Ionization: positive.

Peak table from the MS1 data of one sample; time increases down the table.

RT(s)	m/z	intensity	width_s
502	341.303	8.2e3	3
502	312.090	4.1e3	4
502	487.280	4.0e3	15
503	118.123	6.7e3	5
503	740.521	6.2e3	12
503	718.538	8.0e3	11
503	633.149	6.7e3	3
503	357.137	6.7e3	87
503	355.068	3.1e3	3
503	236.070	4.4e3	2
503	248.055	3.9e3	29
503	371.100	3.6e3	3
503	835.600	3.2e3	14
504	746.570	3.1e3	8
505	767.543	3.2e3	21
506	744.555	9.5e3	19
506	118.065	6.6e3	9
506	406.263	4.6e3	5
507	217.104	7.2e3	2
507	776.583	6.8e3	3
507	745.559	3.6e3	11
508	721.646	3.5e3	4
508	732.558	1.5e4	4
508	685.433	1.2e4	12
508	737.514	4.6e3	4
508	607.389	3.7e3	7
508	708.506	2.8e4	11
508	522.595	1.1e4	4
508	733.559	4.9e3	3
508	415.333	3.5e3	3
509	567.378	1.2e4	3
509	217.107	7.2e3	3
509	688.533	1.9e4	4
509	693.491	7.9e3	4
510	644.507	2.6e4	4
510	649.463	1.4e4	4
511	605.437	2.5e4	4
511	600.482	2.4e4	4
511	556.458	2.0e4	4
511	584.484	7.5e3	3
511	427.305	5.6e3	97
511	406.269	4.5e3	4
511	628.513	4.5e3	4
511	229.142	7.6e3	8
511	512.429	6.4e3	4
511	471.331	4.0e3	80
512	517.386	2.3e4	4
512	473.360	9.3e3	4
512	383.280	4.0e3	3
512	872.539	3.3e3	5
512	540.462	6.6e3	4
514	814.569	4.2e3	12
514	792.585	6.7e3	12
515	149.022	1.2e4	4
515	167.032	3.2e3	4
516	413.471	1.8e4	2
516	429.239	6.7e3	3
516	121.027	3.5e3	4
516	406.268	4.1e3	3
516	280.098	3.7e3	3
517	229.142	7.0e3	2
519	401.336	7.7e3	3
519	401.342	6.8e3	3
519	220.023	5.4e3	64
519	406.262	3.9e3	4
520	234.040	1.8e4	150
520	766.569	1.1e4	9
520	788.555	6.1e3	4
520	118.064	5.4e3	2
520	383.203	3.2e3	21
520	403.239	3.4e3	3
520	459.304	8.9e3	3
520	229.142	6.9e3	4
520	504.358	4.5e3	3
520	459.298	7.8e3	3
521	149.081	4.8e3	116
521	767.566	4.2e3	3
521	248.055	4.1e3	88
521	621.437	3.0e3	4
523	807.569	7.7e3	13
523	550.629	6.5e3	4
525	785.586	1.6e4	11
525	229.139	6.2e3	3
526	754.533	2.4e4	15
526	321.315	4.4e3	3
526	236.070	3.6e3	13
530	312.327	1.1e4	2
531	312.324	9.8e3	5
532	419.316	3.4e3	7
532	441.297	4.4e3	7
535	520.509	7.8e3	7
535	560.500	3.3e3	7
535	229.142	5.3e3	8
540	284.298	2.6e4	2
540	167.995	7.3e3	2
540	313.333	3.1e3	1
541	706.535	7.0e3	21
541	229.142	5.5e3	3
542	220.023	5.1e3	28
542	236.070	3.1e3	8
543	229.139	5.4e3	8
546	761.580	3.3e3	1
549	761.584	3.8e3	12
552	229.142	5.0e3	7
554	147.931	1.4e4	67
555	217.104	6.1e3	18
555	761.587	3.6e3	20
555	149.931	1.4e4	93
556	229.139	5.7e3	6
557	229.142	5.1e3	7
559	217.104	5.9e3	4
561	217.101	6.4e3	3
566	236.070	3.1e3	16
567	429.373	1.2e4	3
570	209.204	2.0e4	1
570	167.994	6.1e3	1
570	316.932	5.7e3	1
570	280.098	5.7e3	2
571	229.139	7.4e3	15
572	229.142	6.8e3	4
573	136.021	4.7e3	170
573	236.070	3.5e3	4
573	450.291	3.4e3	24
573	553.388	1.8e4	3
573	531.405	8.5e3	3
574	236.073	3.4e3	1
584	236.070	3.9e3	12
587	166.105	6.4e3	101
588	229.139	6.3e3	3
589	229.142	6.9e3	3
592	229.139	6.8e3	5
594	236.070	3.9e3	11
596	738.545	6.1e3	6
596	229.142	6.7e3	2
596	226.948	3.1e3	3
599	226.952	3.6e3	3
600	393.217	7.8e3	2
600	280.099	6.7e3	2
600	167.993	4.2e3	1
601	125.084	1.9e4	135
601	810.596	4.1e3	29
601	305.157	3.8e3	48
601	782.560	3.7e3	19
601	229.142	7.7e3	3
602	109.075	5.1e3	146
602	137.107	4.0e3	138
604	247.167	3.2e3	25
606	722.552	3.8e3	5
608	406.263	3.0e3	61
609	558.484	1.5e4	4
609	518.492	9.8e3	4
609	226.948	5.0e3	10
609	450.290	3.5e3	21
609	123.091	1.1e4	141
610	492.479	7.7e3	4
612	229.142	7.5e3	2
612	248.055	3.6e3	30
613	236.073	4.1e3	5
614	217.104	1.0e4	55
614	532.383	6.6e3	8
614	226.948	6.0e3	14
614	444.330	3.1e3	10
622	229.142	6.7e3	2
623	236.070	4.4e3	24
625	217.104	9.3e3	5
625	229.139	7.3e3	4
627	229.142	6.1e3	3
628	220.023	5.6e3	61
630	284.298	2.6e4	2
630	216.918	2.4e4	2
630	338.346	1.7e4	3
630	310.314	1.2e4	2
630	393.213	8.0e3	2
630	141.002	7.0e3	2
630	280.099	6.1e3	2
630	167.991	4.5e3	2
630	382.315	3.5e3	2
631	274.273	3.5e3	6
631	111.091	1.1e4	80
631	138.102	6.7e3	143
631	217.104	5.9e3	3
631	150.102	5.8e3	80
631	724.574	3.1e3	5
631	97.076	5.4e3	6
631	663.495	3.6e3	5
634	437.194	6.9e3	6
634	234.040	5.8e3	4
634	406.329	5.5e3	4
634	194.153	6.8e3	5
634	229.139	7.6e3	3
634	185.114	6.7e3	4
634	338.340	3.9e3	7
635	149.931	9.8e3	2
635	326.876	5.8e3	3
635	254.138	5.0e3	2
635	447.900	3.6e3	3
635	158.963	2.5e4	3
635	669.416	2.3e4	2
635	118.122	2.1e4	5
635	106.059	2.0e4	1
635	361.234	1.6e4	3
635	359.239	1.3e4	3
635	121.966	1.1e4	2
635	236.070	1.0e4	4
635	713.443	9.8e3	2
635	301.075	6.0e3	3
635	189.113	6.0e3	4
635	218.148	5.6e3	4
635	421.207	4.6e3	2
635	177.113	3.8e3	7
635	100.111	3.8e3	60
635	191.128	3.7e3	4
635	425.212	3.2e3	2
635	165.112	2.2e4	2
635	125.086	1.9e4	5
635	217.104	1.2e4	3
635	148.087	9.6e3	3
635	532.385	8.1e3	3
635	620.438	8.0e3	2
635	204.122	4.2e3	3
636	858.585	1.7e4	2
636	163.097	8.6e3	8
636	481.262	4.9e3	2
636	213.112	3.8e3	5
636	830.561	2.5e4	2
636	666.478	1.8e4	2
636	858.596	1.6e4	2
636	723.494	1.4e4	2
636	828.551	1.2e4	2
636	910.504	1.2e4	1
636	432.167	1.2e4	1
636	738.526	1.1e4	2
636	749.513	9.6e3	2
636	695.454	7.3e3	2
636	896.535	6.5e3	1
636	842.517	2.8e4	1
636	474.833	2.7e4	1
636	778.548	2.6e4	2
636	198.939	2.4e4	2
636	750.043	2.3e4	1
636	751.045	2.1e4	1
636	494.809	1.8e4	2
636	764.056	1.6e4	1
636	844.530	1.6e4	1
636	777.545	1.6e4	1
636	721.470	1.5e4	3
636	765.051	1.3e4	1
636	797.512	1.3e4	2
636	776.554	1.3e4	2
636	692.558	1.1e4	2
636	723.051	1.1e4	1
636	594.481	9.7e3	2
636	894.541	9.5e3	2
636	822.636	8.7e3	2
636	362.883	8.6e3	1
636	450.737	8.1e3	2
636	784.063	6.7e3	2
636	423.768	4.5e3	2
636	862.620	3.8e3	2
636	432.278	3.8e3	5
636	771.608	2.8e4	2
636	232.927	2.7e4	2
636	751.535	2.5e4	2
636	463.740	2.2e4	2
636	362.258	2.2e4	2
636	381.742	1.9e4	2
636	502.328	1.9e4	2
636	321.209	1.9e4	2
636	464.747	1.8e4	2
636	404.783	1.8e4	2
636	380.267	1.7e4	2
636	689.556	1.6e4	2
636	426.317	1.5e4	2
636	416.780	1.5e4	2
636	476.309	1.5e4	2
636	414.290	1.5e4	2
636	702.549	1.4e4	2
636	383.788	1.4e4	2
636	403.773	1.4e4	2
636	820.483	1.4e4	1
636	405.787	1.3e4	2
636	577.518	1.2e4	3
636	820.611	1.2e4	2
636	797.622	1.2e4	2
636	394.750	1.2e4	2
636	410.760	1.1e4	2
636	477.753	1.1e4	3
636	143.980	1.1e4	2
636	700.527	1.0e4	2
636	701.550	1.0e4	2
636	490.813	1.0e4	2
636	331.844	1.0e4	10
636	793.069	9.5e3	1
636	690.548	9.2e3	1
636	336.220	9.1e3	2
636	731.600	9.1e3	2
636	370.247	8.9e3	3
636	461.801	8.6e3	1
636	763.050	8.3e3	1
636	360.847	7.6e3	2
636	361.272	7.4e3	2
636	370.749	7.1e3	2
636	758.037	7.0e3	1
636	378.245	6.9e3	2
636	476.748	6.9e3	2
636	464.349	6.8e3	2
636	373.755	6.4e3	2
636	548.407	6.3e3	2
636	223.987	6.3e3	9
636	360.220	6.3e3	2
636	802.512	6.0e3	1
636	549.491	5.4e3	3
636	456.754	5.3e3	1
636	334.203	5.2e3	2
636	382.752	5.2e3	2
636	274.910	5.1e3	2
636	821.638	4.8e3	2
636	473.719	4.7e3	1
636	369.745	4.3e3	3
636	583.507	4.2e3	2
636	537.708	3.6e3	2
637	575.502	2.6e4	3
637	379.250	2.5e4	2
637	603.533	1.8e4	3
637	347.816	1.6e4	14
637	421.224	1.5e4	2
637	627.531	1.4e4	3
637	377.735	1.4e4	2
637	364.258	1.3e4	2
637	372.746	1.3e4	2
637	735.581	1.3e4	2
637	242.913	1.2e4	4
637	605.548	1.2e4	3
637	373.257	8.5e3	2
637	721.576	8.2e3	2
637	472.731	7.9e3	2
637	549.482	6.7e3	3
637	385.275	5.3e3	2
637	408.787	5.1e3	3
637	599.500	5.1e3	3
637	339.289	4.6e3	3
637	532.376	4.1e3	3
637	287.888	2.7e4	4
637	247.891	2.3e4	8
637	406.750	1.5e4	2
637	100.956	1.5e4	3
637	248.900	1.4e4	8
637	407.756	1.3e4	2
637	335.162	1.2e4	2
637	471.727	1.1e4	2
637	299.889	8.6e3	3
637	625.522	7.0e3	3
637	393.741	6.6e3	2
637	480.719	4.9e3	2
637	443.727	4.1e3	1
637	432.770	4.1e3	2
637	163.989	2.6e4	3
637	124.956	1.4e4	4
637	303.882	8.1e3	6
637	167.985	7.1e3	3
637	173.929	5.1e3	12
637	135.991	5.0e3	3
637	327.200	4.4e3	3
637	419.757	4.1e3	1
637	420.254	3.8e3	1
637	466.713	3.3e3	2
638	369.350	1.8e4	4
638	953.423	8.1e3	1
638	951.415	7.7e3	1
638	155.974	5.2e3	4
638	979.438	4.3e3	1
638	189.113	4.2e3	4
638	213.888	3.4e3	3
638	225.911	1.4e4	3
638	114.965	1.1e4	29
638	140.995	8.6e3	3
638	261.888	8.5e3	4
638	254.915	6.9e3	3
638	129.952	6.7e3	32
638	277.856	6.2e3	3
638	108.961	5.8e3	5
638	265.903	4.7e3	2
638	197.914	4.5e3	3
638	263.885	3.8e3	5
638	279.859	3.8e3	3
638	100.509	3.2e3	5
638	174.953	2.3e4	3
638	276.895	1.4e4	28
638	115.963	1.2e4	5
638	126.970	1.1e4	5
638	133.926	9.9e3	3
638	91.505	8.0e3	5
638	165.112	8.0e3	5
638	99.512	6.8e3	6
638	238.940	4.8e3	2
638	136.462	4.7e3	6
638	117.958	4.2e3	6
638	201.975	4.0e3	4
638	294.863	3.8e3	3
638	280.887	3.6e3	5
